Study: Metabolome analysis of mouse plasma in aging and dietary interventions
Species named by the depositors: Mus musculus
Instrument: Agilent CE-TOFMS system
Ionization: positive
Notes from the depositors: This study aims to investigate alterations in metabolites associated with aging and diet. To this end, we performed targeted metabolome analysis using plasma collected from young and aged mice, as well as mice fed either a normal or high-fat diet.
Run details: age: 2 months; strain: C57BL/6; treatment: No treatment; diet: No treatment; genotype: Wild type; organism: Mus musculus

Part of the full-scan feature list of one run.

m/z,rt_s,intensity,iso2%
151.088,592,4.2e3,-
425.220,594,6.6e3,-
152.130,594,3.3e3,-
66.917,594,3.3e3,-
67.209,594,3.0e3,-
66.893,595,3.5e3,-
116.986,596,5.0e3,-
182.033,596,2.6e3,-
66.455,597,5.5e3,-
66.785,597,3.8e3,-
67.002,597,3.1e3,-
64.020,597,2.9e3,-
68.020,598,4.0e3,-
93.049,598,3.3e3,-
219.055,600,6.3e3,-
162.991,600,6.0e3,-
153.034,600,5.7e3,-
84.962,600,4.1e3,-
111.995,600,2.8e3,-
75.080,603,6.0e3,-
66.804,603,3.9e3,-
67.228,603,3.1e3,-
66.898,604,3.5e3,-
65.949,604,9.4e3,-
487.358,604,2.7e3,-
66.390,606,6.2e3,-
116.986,606,4.1e3,-
66.917,607,3.4e3,-
66.578,608,4.8e3,-
93.053,609,3.2e3,-
135.023,610,2.9e3,-
175.145,611,4.0e3,-
152.139,611,3.3e3,-
182.033,611,2.7e3,-
66.380,612,6.4e3,-
93.049,613,3.6e3,-
67.238,614,2.9e3,-
106.087,614,2.7e3,-
67.219,615,3.0e3,-
425.219,616,6.4e3,-
182.038,616,2.7e3,-
67.200,616,3.3e3,-
69.000,617,5.3e3,-
116.996,617,5.2e3,-
162.995,617,3.7e3,-
68.076,618,2.7e3,-
66.465,619,5.9e3,-
151.095,619,4.5e3,-
68.017,621,4.1e3,-
83.149,621,2.5e3,-
68.996,622,5.0e3,-
297.245,622,2.8e3,-
66.028,623,8.8e3,-
66.780,623,3.9e3,-
67.011,623,3.1e3,-
87.081,623,2.7e3,-
66.898,624,3.4e3,-
182.032,624,3.1e3,-
71.071,626,1.1e4,-
66.409,626,6.0e3,-
57.052,626,4.6e3,-
141.111,626,4.1e3,-
68.071,626,2.8e3,-
64.998,626,2.6e3,-
182.038,628,2.6e3,-
116.991,628,5.9e3,-
162.991,628,4.8e3,-
114.062,628,3.8e3,-
135.027,628,3.2e3,-
153.035,629,6.0e3,-
66.446,629,5.8e3,-
297.239,629,2.9e3,-
164.984,630,2.8e3,-
65.963,630,9.7e3,-
68.999,632,5.2e3,-
87.084,632,2.7e3,-
66.029,632,8.6e3,-
55.037,633,1.0e4,-
65.874,634,1.1e4,-
121.069,636,3.0e3,-
66.418,637,6.0e3,-
66.827,637,3.9e3,-
66.305,638,7.0e3,-
116.991,638,4.4e3,-
84.077,639,2.8e3,-
162.995,640,3.9e3,-
66.540,642,5.1e3,-
64.017,643,3.5e3,-
93.053,643,3.4e3,-
425.212,644,6.3e3,-
68.996,644,5.4e3,-
66.015,644,9.0e3,-
68.023,644,4.2e3,-
135.023,644,2.8e3,-
66.625,646,4.9e3,-
164.984,647,2.6e3,-
66.531,648,5.0e3,-
487.358,648,3.4e3,-
297.239,649,2.8e3,-
385.291,649,2.6e3,-
64.960,649,2.6e3,-
87.082,652,2.7e3,-
153.031,652,6.5e3,-
67.171,652,3.4e3,-
65.991,653,9.4e3,-
93.050,653,3.6e3,-
182.033,653,2.9e3,-
153.035,654,6.1e3,-
116.986,654,4.2e3,-
67.025,654,3.3e3,-
107.072,654,4.3e3,-
66.206,655,9.8e3,-
125.039,655,2.8e3,-
65.902,656,1.0e4,-
107.069,656,3.9e3,-
67.313,656,2.9e3,-
183.211,656,2.6e3,-
297.239,656,2.6e3,-
83.149,658,2.7e3,-
65.963,658,9.5e3,-
68.016,658,4.2e3,-
88.066,662,8.0e3,-
93.052,664,3.5e3,-
116.991,665,7.1e3,-
153.034,665,6.1e3,-
162.991,665,5.9e3,-
151.095,665,4.2e3,-
135.023,665,3.2e3,-
135.027,666,3.1e3,-
67.190,666,3.3e3,-
67.285,667,2.8e3,-
66.029,669,8.9e3,-
66.277,670,7.4e3,-
162.995,671,3.2e3,-
182.033,672,3.1e3,-
67.238,673,2.9e3,-
66.615,674,4.9e3,-
64.985,674,2.9e3,-
162.990,677,4.9e3,-
93.049,677,3.6e3,-
67.162,678,3.7e3,-
114.067,680,1.0e4,-
153.031,682,6.3e3,-
135.027,682,3.1e3,-
107.072,683,4.2e3,-
267.228,684,2.5e3,-
66.484,684,5.4e3,-
66.625,684,4.7e3,-
67.219,684,2.9e3,-
87.080,685,2.7e3,-
425.219,686,7.0e3,-
75.080,687,6.1e3,-
487.366,687,3.0e3,-
123.056,688,5.3e3,-
65.977,688,9.6e3,-
385.291,689,2.6e3,-
66.474,690,5.6e3,-
66.507,690,5.3e3,-
125.043,690,2.6e3,-
65.939,690,9.7e3,-
93.049,692,3.4e3,-
66.343,692,6.6e3,-
66.728,692,4.2e3,-
311.254,694,4.9e3,-
67.304,694,2.9e3,-
68.998,695,5.6e3,-
97.171,696,5.7e3,-
151.095,696,4.5e3,-
116.997,696,5.5e3,-
66.024,698,9.1e3,-
170.094,698,9.0e3,-
66.935,698,3.3e3,-
183.215,699,2.5e3,-
66.230,702,9.1e3,-
68.017,702,4.5e3,-
93.053,704,3.2e3,-
182.038,704,2.8e3,-
116.996,704,4.7e3,-
135.027,704,2.8e3,-
67.342,704,2.6e3,-
425.219,705,6.9e3,-
66.700,705,4.1e3,-
65.944,706,9.8e3,-
297.239,706,2.6e3,-
191.141,706,4.8e3,-
93.049,706,3.8e3,-
66.024,707,9.3e3,-
68.022,707,4.1e3,-
125.039,708,2.9e3,-
117.092,708,1.0e4,-
66.418,708,5.9e3,-
66.766,708,4.1e3,-
67.190,710,3.4e3,-
66.822,710,3.7e3,-
182.033,713,3.0e3,-
135.023,713,3.0e3,-
66.643,714,4.6e3,-
66.733,714,4.0e3,-
66.408,714,6.1e3,-
153.035,715,6.0e3,-
